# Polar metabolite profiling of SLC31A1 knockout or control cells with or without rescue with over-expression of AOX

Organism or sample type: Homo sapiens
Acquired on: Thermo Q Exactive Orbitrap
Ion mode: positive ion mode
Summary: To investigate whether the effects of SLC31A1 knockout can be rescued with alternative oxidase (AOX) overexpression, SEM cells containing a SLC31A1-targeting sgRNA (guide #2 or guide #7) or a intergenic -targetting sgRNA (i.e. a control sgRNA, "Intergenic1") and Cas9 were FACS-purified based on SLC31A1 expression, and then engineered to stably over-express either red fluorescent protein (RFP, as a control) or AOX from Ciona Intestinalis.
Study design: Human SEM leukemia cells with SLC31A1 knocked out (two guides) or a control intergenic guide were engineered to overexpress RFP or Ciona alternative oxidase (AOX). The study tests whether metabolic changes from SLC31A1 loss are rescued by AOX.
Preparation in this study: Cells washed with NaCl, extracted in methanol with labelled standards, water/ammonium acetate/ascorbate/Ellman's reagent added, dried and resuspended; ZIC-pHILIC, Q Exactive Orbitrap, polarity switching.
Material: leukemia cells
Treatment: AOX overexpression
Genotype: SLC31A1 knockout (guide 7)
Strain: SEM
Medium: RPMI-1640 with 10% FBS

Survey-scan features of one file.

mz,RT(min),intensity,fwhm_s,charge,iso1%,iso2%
828.420,11.88,1.0e5,34,-,-,-
455.102,11.88,1.0e5,72,-,-,-
710.359,11.88,1.0e5,24,-,-,-
709.643,11.88,9.5e4,12,-,-,-
363.066,11.88,5.2e4,17,-,-,-
455.023,11.88,5.1e4,15,-,-,-
830.671,11.88,4.3e4,20,-,-,-
410.101,11.88,3.5e4,37,-,-,-
830.587,11.88,3.5e4,18,-,-,-
193.134,11.88,3.4e4,100,-,-,-
421.096,11.88,3.2e4,21,-,-,-
301.066,11.88,3.0e4,14,-,-,-
205.086,11.88,2.7e4,12,-,-,-
420.084,11.88,2.5e4,14,-,-,-
231.097,11.91,2.7e5,11,-,-,-
249.108,11.91,2.6e5,11,-,-,-
243.965,11.91,2.1e5,6,-,-,-
262.050,11.91,1.5e5,41,-,-,-
430.089,11.91,1.5e5,11,-,-,-
164.103,11.91,1.3e5,34,-,-,-
252.993,11.91,1.1e5,6,-,-,-
284.991,11.91,9.4e4,11,-,-,-
505.068,11.91,8.4e4,17,-,-,-
171.077,11.91,8.3e4,11,-,-,-
215.016,11.91,7.9e4,11,-,-,-
213.087,11.91,6.1e4,18,-,-,-
152.092,11.91,4.6e4,21,-,-,-
236.998,11.91,4.2e4,14,-,-,-
129.066,11.91,3.6e4,31,-,-,-
214.071,11.91,3.3e4,23,-,-,-
304.023,11.91,3.1e4,18,-,-,-
406.057,11.91,3.1e4,12,-,-,-
153.066,11.91,3.0e4,35,-,-,-
398.071,11.91,2.7e4,9,-,-,-
259.939,11.91,2.4e4,9,-,-,-
247.093,11.93,1.1e5,15,-,-,-
993.902,11.93,7.2e4,29,-,-,-
397.087,11.93,6.5e4,12,-,-,-
567.116,11.93,3.8e4,63,-,-,-
482.114,11.93,3.5e4,95,-,-,-
240.142,11.93,3.5e4,237,-,-,-
315.033,11.93,3.3e4,20,-,-,-
264.071,11.93,3.0e4,17,-,-,-
512.124,11.93,2.8e4,26,-,-,-
160.133,11.93,2.7e4,204,-,-,-
133.069,11.93,2.6e4,17,-,-,-
710.072,11.96,2.1e5,21,-,-,-
709.929,11.96,1.7e5,49,-,-,-
827.918,11.96,1.5e5,15,3,91,-
585.128,11.96,6.9e4,25,-,-,-
160.076,11.96,4.9e4,78,-,-,-
396.076,11.96,4.8e4,37,-,-,-
405.063,11.96,4.8e4,23,-,-,-
607.111,11.96,4.6e4,41,-,-,-
335.060,11.96,4.5e4,31,-,-,-
345.050,11.96,4.1e4,18,-,-,-
473.090,11.96,3.0e4,40,-,-,-
636.158,11.96,2.8e4,12,-,-,-
830.338,11.96,2.6e4,23,-,-,-
357.042,11.98,2.1e5,24,1,14,-
828.085,11.98,1.3e5,28,2,69,-
398.994,11.98,1.1e5,18,-,-,-
427.107,11.98,5.5e4,51,-,-,-
993.301,11.98,5.3e4,52,1,62,-
618.146,11.98,4.4e4,70,-,-,-
621.314,11.98,4.3e4,58,-,-,-
429.063,11.98,4.1e4,81,-,-,-
379.024,11.98,3.4e4,46,-,-,-
400.968,11.98,3.4e4,12,-,-,-
443.079,11.98,2.4e4,18,-,-,-
709.786,12.01,1.3e5,35,-,-,-
322.992,12.01,9.0e4,17,-,-,-
266.051,12.01,4.7e4,14,-,-,-
362.984,12.01,4.0e4,17,-,-,-
554.132,12.01,3.8e4,80,-,-,-
397.097,12.01,3.7e4,44,-,-,-
126.055,12.01,3.2e4,149,-,-,-
514.104,12.01,2.7e4,122,-,-,-
399.053,12.01,2.5e4,43,-,-,-
493.059,12.01,2.5e4,31,-,-,-
237.170,12.01,2.4e4,320,-,-,-
87.092,12.01,2.4e4,23,-,-,-
606.083,12.03,8.8e4,14,-,-,-
493.079,12.03,8.6e4,84,-,-,-
269.029,12.03,6.5e4,25,-,-,-
341.002,12.03,6.2e4,20,-,-,-
710.502,12.03,6.0e4,26,-,-,-
292.988,12.03,4.9e4,14,-,-,-
373.016,12.03,2.9e4,17,-,-,-
394.095,12.03,2.6e4,31,-,-,-
245.194,12.03,2.2e4,37,-,-,-
169.086,12.03,2.1e4,15,-,-,-
488.124,12.06,1.5e5,83,1,20,-
320.060,12.06,1.4e5,15,-,-,-
157.170,12.06,6.7e4,108,-,-,-
302.050,12.06,4.9e4,35,-,-,-
523.129,12.06,4.2e4,28,-,-,-
521.075,12.06,3.5e4,54,-,-,-
429.086,12.06,3.5e4,17,-,-,-
409.076,12.06,2.8e4,15,-,-,-
334.076,12.06,2.7e4,46,-,-,-
561.104,12.06,2.7e4,62,-,-,-
467.101,12.06,2.3e4,43,-,-,-
406.096,12.09,1.1e5,18,-,-,-
475.107,12.09,4.0e4,72,-,-,-
646.142,12.09,3.6e4,43,-,-,-
556.148,12.09,2.6e4,26,-,-,-
993.702,12.11,9.5e4,29,-,-,-
427.025,12.11,6.3e4,20,-,-,-
342.042,12.11,5.7e4,21,-,-,-
423.076,12.11,4.4e4,55,-,-,-
421.018,12.11,4.1e4,9,-,-,-
515.101,12.11,3.7e4,78,-,-,-
365.050,12.11,3.5e4,14,-,-,-
347.040,12.11,3.0e4,8,-,-,-
377.010,12.11,2.4e4,18,-,-,-
287.039,12.11,2.1e4,20,-,-,-
399.091,12.14,3.1e5,14,-,-,-
405.043,12.14,2.7e5,17,1,13,-
382.077,12.14,2.3e5,17,1,14,-
404.047,12.14,7.7e4,15,-,-,-
516.119,12.14,6.9e4,81,-,-,-
381.081,12.14,6.7e4,14,-,-,-
383.060,12.14,4.3e4,21,-,-,-
827.751,12.14,4.2e4,37,-,-,-
483.991,12.14,3.5e4,17,-,-,-
227.183,12.14,3.2e4,277,-,-,-
500.124,12.14,3.1e4,89,-,-,-
353.002,12.14,2.4e4,15,-,-,-
485.053,12.16,1.8e5,17,1,20,-
463.071,12.16,1.8e5,18,1,19,-
468.097,12.16,6.0e4,28,-,-,-
501.028,12.16,4.0e4,18,-,-,-
519.097,12.16,3.7e4,75,-,-,-
251.047,12.16,2.9e4,286,-,-,-
430.117,12.16,2.8e4,25,-,-,-
162.055,12.16,2.2e4,11,-,-,-
306.093,12.19,1.3e5,12,-,-,-
328.074,12.19,5.8e4,11,-,-,-
387.033,12.19,3.9e4,18,-,-,-
508.129,12.19,3.9e4,18,-,-,-
198.185,12.19,2.8e4,103,-,-,-
473.052,12.19,2.7e4,77,-,-,-
621.189,12.19,2.7e4,37,-,-,-
263.040,12.19,2.4e4,11,-,-,-
428.102,12.19,2.3e4,14,-,-,-
542.116,12.19,2.2e4,15,-,-,-
199.169,12.19,2.2e4,14,-,-,-
423.016,12.21,6.4e4,17,-,-,-
560.124,12.21,5.4e4,17,-,-,-
305.050,12.21,2.9e4,20,-,-,-
393.065,12.21,2.9e4,46,-,-,-
416.081,12.21,2.8e4,6,-,-,-
539.124,12.21,2.7e4,29,-,-,-
503.102,12.21,2.6e4,55,-,-,-
571.111,12.21,2.3e4,11,-,-,-
505.082,12.21,2.2e4,15,-,-,-
321.044,12.24,3.7e4,37,-,-,-
462.036,12.24,3.3e4,23,-,-,-
189.160,12.26,1.1e5,17,-,-,-
578.134,12.26,3.3e4,21,-,-,-
367.049,12.26,2.8e4,25,-,-,-
601.123,12.29,6.2e4,35,-,-,-
429.023,12.29,4.3e4,18,-,-,-
386.109,12.29,2.5e4,29,-,-,-
128.954,12.32,1.0e5,6,-,-,-
433.059,12.32,4.5e4,52,-,-,-
396.091,12.32,3.5e4,28,-,-,-
129.066,12.32,2.9e4,330,-,-,-
635.103,12.32,2.5e4,20,-,-,-
397.086,12.34,1.1e5,28,1,26,-
327.031,12.34,3.6e4,25,-,-,-
211.169,12.34,2.2e4,11,-,-,-
453.087,12.37,9.4e4,32,-,-,-
498.109,12.37,6.9e4,72,-,-,-
450.087,12.37,4.1e4,90,-,-,-
612.136,12.37,2.8e4,32,-,-,-
528.119,12.37,2.5e4,25,-,-,-
424.100,12.39,1.0e5,11,-,-,-
511.091,12.39,4.1e4,43,-,-,-
589.100,12.39,2.9e4,45,-,-,-
124.041,12.39,2.2e4,12,-,-,-
128.954,12.42,2.7e5,6,-,-,-
475.068,12.42,1.1e5,40,-,-,-
409.058,12.42,4.7e4,14,-,-,-
595.112,12.42,3.5e4,28,-,-,-
402.043,12.42,3.2e4,26,-,-,-
427.047,12.42,2.7e4,20,-,-,-
517.081,12.42,2.3e4,51,-,-,-
236.998,12.42,2.3e4,15,-,-,-
70.065,12.42,2.1e4,45,-,-,-
531.097,12.44,3.6e4,75,-,-,-
212.165,12.44,2.9e4,330,-,-,-
415.048,12.44,2.1e4,25,-,-,-
369.248,12.47,7.2e4,22,-,-,-
445.058,12.47,5.2e4,58,-,-,-
116.071,12.50,1.8e5,28,-,-,-
190.050,12.50,8.8e4,481,-,-,-
473.031,12.50,4.6e4,17,-,-,-
115.087,12.50,4.4e4,25,-,-,-
463.121,12.50,4.4e4,15,-,-,-
732.179,12.50,2.6e4,32,-,-,-
445.097,12.52,7.7e4,17,-,-,-
451.049,12.52,6.3e4,26,-,-,-
377.011,12.52,4.3e4,12,-,-,-
540.102,12.52,2.6e4,45,-,-,-
460.203,12.52,2.4e4,212,-,-,-
339.054,12.55,3.1e5,15,1,11,-
446.094,12.55,2.7e5,20,1,13,-
408.112,12.55,7.1e4,15,-,-,-
384.112,12.55,6.1e4,15,-,-,-
433.038,12.55,5.9e4,29,-,-,-
434.127,12.55,3.4e4,15,-,-,-
406.096,12.57,1.3e5,17,1,18,-
385.037,12.57,8.9e4,17,-,-,-
411.053,12.57,4.6e4,22,-,-,-
401.010,12.57,2.6e4,11,-,-,-
461.053,12.57,2.2e4,35,-,-,-
363.054,12.60,1.6e5,15,1,14,-
380.081,12.60,7.5e4,17,-,-,-
427.086,12.60,5.9e4,29,-,-,-
456.097,12.60,5.4e4,23,-,-,-
405.027,12.60,3.5e4,15,-,-,-
534.131,12.62,8.6e4,29,1,26,-
377.031,12.62,6.3e4,12,-,-,-
535.093,12.62,3.3e4,49,-,-,-
345.043,12.62,3.2e4,25,-,-,-
471.116,12.62,2.4e4,40,-,-,-
471.073,12.62,2.3e4,32,-,-,-
568.148,12.62,2.1e4,11,-,-,-
551.125,12.65,6.3e4,15,-,-,-
503.064,12.65,5.5e4,49,-,-,-
311.179,12.65,4.5e4,179,-,-,-
429.086,12.65,3.7e4,31,-,-,-
394.096,12.68,5.3e4,17,-,-,-
396.075,12.68,5.0e4,18,-,-,-
598.067,12.68,4.5e4,11,-,-,-
600.139,12.68,3.8e4,101,-,-,-
405.008,12.68,3.7e4,18,-,-,-
227.212,12.68,2.3e4,259,-,-,-
168.123,12.70,3.1e4,364,-,-,-
470.039,12.70,3.1e4,17,-,-,-
591.116,12.70,2.7e4,34,-,-,-
530.116,12.70,2.6e4,23,-,-,-
331.029,12.73,1.4e5,17,1,13,-
386.995,12.73,1.0e5,17,-,-,-
539.086,12.73,3.8e4,40,-,-,-
416.082,12.73,3.0e4,40,-,-,-
408.977,12.73,2.4e4,14,-,-,-
313.018,12.73,2.2e4,11,-,-,-
578.135,12.73,2.2e4,17,-,-,-
474.994,12.73,2.1e4,12,-,-,-
393.003,12.75,1.2e5,20,1,15,-
387.053,12.75,3.0e4,68,-,-,-
347.071,12.78,1.1e5,12,1,13,-
276.992,12.78,2.8e4,14,-,-,-
369.053,12.78,2.6e4,6,-,-,-
171.077,12.78,2.4e4,87,-,-,-
528.119,12.78,2.3e4,19,-,-,-
213.087,12.78,2.1e4,14,-,-,-
158.118,12.80,2.4e4,327,-,-,-
230.175,12.80,2.2e4,295,-,-,-
161.128,12.83,1.7e5,23,-,-,-
520.104,12.83,6.7e4,19,-,-,-
398.072,12.83,2.9e4,31,-,-,-
539.124,12.83,2.1e4,22,-,-,-
144.102,12.88,7.7e4,28,-,-,-
348.055,12.88,3.4e4,26,-,-,-
593.096,12.88,2.3e4,42,-,-,-
501.085,12.88,2.2e4,31,-,-,-
552.120,12.91,4.3e4,26,-,-,-
368.081,12.91,3.7e4,29,-,-,-
206.067,12.91,2.8e4,282,-,-,-
295.040,12.91,2.3e4,15,-,-,-
547.093,12.93,2.7e4,73,-,-,-
356.081,12.96,1.2e5,20,-,-,-
533.114,12.96,4.3e4,39,-,-,-
709.642,12.96,2.2e4,20,-,-,-
214.009,12.96,2.2e4,20,-,-,-
172.982,12.98,1.1e5,20,-,-,-
276.008,12.98,2.5e4,22,-,-,-
455.080,12.98,2.4e4,12,-,-,-
383.019,13.01,5.0e4,26,-,-,-
194.964,13.01,4.6e4,8,-,-,-
190.993,13.01,3.2e4,19,-,-,-
443.094,13.04,3.7e4,29,-,-,-
678.124,13.04,3.2e4,19,-,-,-
386.092,13.04,3.2e4,19,-,-,-
615.076,13.04,2.1e4,14,-,-,-
391.047,13.06,4.6e4,17,-,-,-
457.058,13.06,3.7e4,48,-,-,-
573.104,13.06,2.4e4,43,-,-,-
426.087,13.06,2.2e4,26,-,-,-
373.036,13.09,3.4e4,37,-,-,-
425.083,13.09,2.5e4,37,-,-,-
234.982,13.11,1.6e5,20,-,-,-
256.964,13.11,5.7e4,14,-,-,-
203.103,13.11,3.7e4,59,-,-,-
988.760,13.14,3.7e4,26,-,-,-
988.700,13.16,3.6e4,12,-,-,-
988.642,13.16,2.7e4,15,-,-,-
303.034,13.16,2.4e4,19,-,-,-
338.071,13.19,1.3e5,19,-,-,-
343.026,13.19,1.1e5,17,-,-,-
212.212,13.19,5.1e4,348,-,-,-
411.052,13.19,3.6e4,17,-,-,-
359.000,13.19,2.1e4,9,-,-,-
406.096,13.22,5.4e4,15,-,-,-
526.104,13.22,2.1e4,53,-,-,-
111.092,13.27,2.6e5,314,-,-,-
141.139,13.27,8.3e4,389,-,-,-
98.096,13.27,3.4e4,216,-,-,-
95.060,13.27,2.4e4,153,-,-,-
75.100,13.29,5.2e4,446,-,-,-
186.197,13.29,4.7e4,285,-,-,-
365.007,13.29,3.1e4,37,-,-,-
119.090,13.29,2.5e4,332,-,-,-
347.071,13.32,6.8e4,17,1,26,-
182.165,13.32,3.8e4,278,-,-,-
166.050,13.32,2.7e4,32,-,-,-
249.108,13.32,2.4e4,11,-,-,-
420.085,13.32,2.3e4,56,-,-,-
474.084,13.32,2.1e4,70,-,-,-
665.126,13.34,2.4e5,11,1,30,11
366.039,13.34,1.7e5,14,1,14,-
276.071,13.34,1.5e5,12,1,11,-
194.045,13.34,1.3e5,12,-,-,-
212.055,13.34,8.8e4,12,-,-,-
382.013,13.34,3.6e4,12,-,-,-
380.128,13.34,3.0e4,11,-,-,-
557.072,13.34,2.9e4,80,-,-,-
339.102,13.34,2.5e4,9,-,-,-
425.139,13.34,2.2e4,8,-,-,-
150.055,13.34,2.2e4,295,-,-,-
286.055,13.37,8.4e4,14,-,-,-
258.061,13.37,8.3e4,12,-,-,-
388.022,13.37,4.3e4,12,-,-,-
654.128,13.37,3.7e4,19,-,-,-
828.084,13.37,3.1e4,22,-,-,-
240.050,13.37,2.8e4,9,-,-,-
176.034,13.37,2.8e4,8,-,-,-
362.029,13.37,2.7e4,9,-,-,-
211.169,13.37,2.7e4,113,-,-,-
403.048,13.37,2.7e4,32,-,-,-
256.175,13.37,2.6e4,279,-,-,-
450.087,13.37,2.3e4,28,-,-,-
456.097,13.40,6.7e4,20,-,-,-
385.071,13.40,4.6e4,12,-,-,-
422.035,13.40,2.5e4,19,-,-,-
461.053,13.42,3.0e4,26,-,-,-
443.042,13.42,2.3e4,45,-,-,-
438.086,13.42,2.3e4,34,-,-,-
425.083,13.45,2.3e4,28,-,-,-
519.059,13.45,2.2e4,19,-,-,-
210.197,13.47,3.4e4,298,-,-,-
481.081,13.50,7.2e4,26,-,-,-
246.181,13.52,7.5e4,20,-,-,-
628.131,13.52,2.5e4,90,-,-,-
193.159,13.52,2.1e4,245,-,-,-
147.113,13.58,2.5e5,23,1,9,-
84.081,13.58,2.1e4,43,-,-,-
154.124,13.60,9.5e4,23,-,-,-
90.094,13.60,3.7e4,22,-,-,-
154.130,13.60,2.5e4,19,-,-,-
199.091,13.63,5.7e4,23,-,-,-
714.554,13.63,3.3e4,15,-,-,-
191.077,13.63,2.4e4,20,-,-,-
137.116,13.65,3.8e4,22,-,-,-
177.109,13.65,2.3e4,22,-,-,-
412.071,13.68,5.8e4,15,-,-,-
393.003,13.68,5.8e4,19,-,-,-
136.100,13.68,5.3e4,20,-,-,-
394.096,13.68,2.4e4,22,-,-,-
313.018,13.68,2.3e4,9,-,-,-
417.026,13.68,2.1e4,20,-,-,-
371.021,13.70,1.6e5,20,1,12,-
349.039,13.70,7.8e4,19,-,-,-
386.995,13.70,4.3e4,19,-,-,-
714.888,13.70,2.2e4,15,-,-,-
331.028,13.70,2.1e4,23,-,-,-
432.097,13.73,2.8e4,20,-,-,-
437.052,13.73,2.3e4,19,-,-,-
419.042,13.76,2.4e4,17,-,-,-
714.805,13.78,4.6e4,20,-,-,-
779.512,13.81,5.2e4,11,-,-,-
175.090,13.81,4.6e4,464,-,-,-
401.031,13.86,4.8e4,26,-,-,-
281.029,13.86,3.5e4,33,-,-,-
343.026,13.91,8.0e4,14,-,-,-
714.722,13.91,3.6e4,45,-,-,-
321.044,13.94,5.0e4,12,-,-,-
779.603,13.94,3.8e4,17,-,-,-
175.180,13.96,7.1e4,31,-,-,-
560.106,13.96,6.0e4,22,1,25,-
396.075,13.96,2.7e4,34,-,-,-
565.061,13.96,2.4e4,42,-,-,-
185.117,13.99,4.6e4,19,-,-,-
627.117,13.99,4.4e4,20,-,-,-
489.086,13.99,2.4e4,19,-,-,-
484.092,13.99,2.2e4,48,-,-,-
